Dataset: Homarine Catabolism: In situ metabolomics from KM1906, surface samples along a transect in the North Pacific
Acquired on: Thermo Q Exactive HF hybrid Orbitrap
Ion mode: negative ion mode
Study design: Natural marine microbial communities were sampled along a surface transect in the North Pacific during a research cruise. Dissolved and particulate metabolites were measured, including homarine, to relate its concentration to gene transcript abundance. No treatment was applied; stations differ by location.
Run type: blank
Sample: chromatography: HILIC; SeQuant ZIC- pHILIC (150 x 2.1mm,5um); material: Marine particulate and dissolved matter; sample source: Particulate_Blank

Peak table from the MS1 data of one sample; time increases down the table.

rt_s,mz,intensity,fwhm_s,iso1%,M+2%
677,94.963,8.1e4,13,-,-
679,352.045,1.3e5,42,-,-
679,61.027,4.5e4,11,-,-
680,170.996,4.6e4,17,-,-
681,142.962,5.1e4,8,-,-
682,283.630,5.1e4,16,-,-
683,391.022,1.0e5,39,-,-
683,208.950,5.5e4,10,-,-
684,135.970,9.5e4,106,-,-
684,102.988,6.6e4,6,-,-
685,110.035,9.1e4,8,-,-
685,186.078,9.0e4,11,-,-
685,256.947,8.0e4,22,-,-
685,71.013,5.7e4,7,-,-
686,61.017,2.7e5,8,-,-
687,212.240,1.2e5,12,-,-
687,114.935,7.6e4,29,-,-
687,370.869,6.0e4,10,-,-
688,61.001,2.3e5,60,-,-
688,293.176,8.0e4,5,-,-
688,187.061,4.2e4,8,-,-
689,135.035,6.1e4,11,-,-
689,146.024,4.9e4,13,-,-
690,181.014,6.5e4,9,-,-
693,174.974,7.5e4,12,-,-
693,215.082,4.5e4,11,-,-
694,235.121,8.2e4,14,-,-
694,339.904,7.2e4,54,-,-
695,94.963,9.1e4,14,-,-
695,227.202,7.9e4,24,-,-
696,146.045,1.7e5,16,-,-
696,135.035,6.2e4,12,-,-
697,389.126,1.1e5,11,-,-
697,391.096,6.7e4,11,-,-
697,377.117,6.3e4,10,-,-
697,397.101,4.6e4,7,-,-
697,355.154,1.5e5,12,-,-
697,375.131,1.2e5,14,-,-
697,239.140,5.7e4,19,-,-
697,99.925,5.6e4,10,-,-
698,341.109,1.5e5,9,-,-
698,128.034,6.7e4,15,-,-
699,139.031,7.0e4,12,-,-
699,416.145,7.0e4,7,-,-
699,190.918,4.1e4,18,-,-
701,433.109,5.3e4,9,-,-
701,95.028,5.3e4,5,-,-
703,71.013,5.5e4,11,-,-
705,207.953,5.3e4,14,-,-
705,63.961,5.2e4,49,-,-
706,258.921,6.1e4,5,-,-
707,186.078,1.1e5,14,-,-
707,208.950,7.3e4,15,-,-
707,215.083,4.9e4,5,-,-
708,92.024,2.4e5,5,-,-
708,65.013,2.0e5,5,-,-
708,148.051,1.8e5,13,-,-
708,136.051,1.8e5,5,-,-
708,82.040,1.7e5,8,-,-
708,123.055,1.5e5,15,-,-
708,105.045,1.5e5,7,-,-
708,95.024,1.5e5,6,-,-
708,81.045,1.4e5,8,-,-
708,86.024,1.4e5,26,-,-
708,159.067,1.3e5,11,-,-
708,157.051,1.3e5,10,-,-
708,138.066,1.3e5,5,-,-
708,107.024,1.1e5,15,-,-
708,147.067,1.1e5,5,-,-
708,227.015,1.1e5,61,-,-
708,111.055,1.0e5,6,-,-
708,96.008,9.4e4,44,-,-
708,227.058,8.5e4,51,-,-
708,114.019,8.0e4,36,-,-
708,146.072,7.6e4,6,-,-
708,283.630,6.7e4,24,-,-
708,114.935,5.8e4,21,-,-
708,149.046,5.6e4,6,-,-
708,273.884,5.1e4,5,-,-
708,350.861,4.9e4,12,-,-
709,141.000,2.4e5,55,-,-
709,68.013,2.4e5,5,-,-
709,82.029,1.8e5,8,-,-
709,122.035,1.3e5,6,-,-
709,66.009,1.3e5,8,-,-
709,131.034,1.3e5,17,-,-
709,65.997,1.1e5,17,-,-
709,124.051,1.1e5,7,-,-
709,123.901,1.0e5,37,-,-
709,93.008,1.0e5,12,-,-
709,162.067,8.7e4,10,-,-
709,93.019,7.4e4,8,-,-
709,87.008,6.7e4,5,-,-
709,141.966,5.1e4,18,-,-
710,135.982,8.4e4,13,-,-
711,129.055,8.4e4,9,-,-
711,61.027,7.2e4,15,-,-
712,157.997,4.7e4,7,-,-
713,61.001,1.6e5,10,-,-
713,187.097,8.3e4,21,-,-
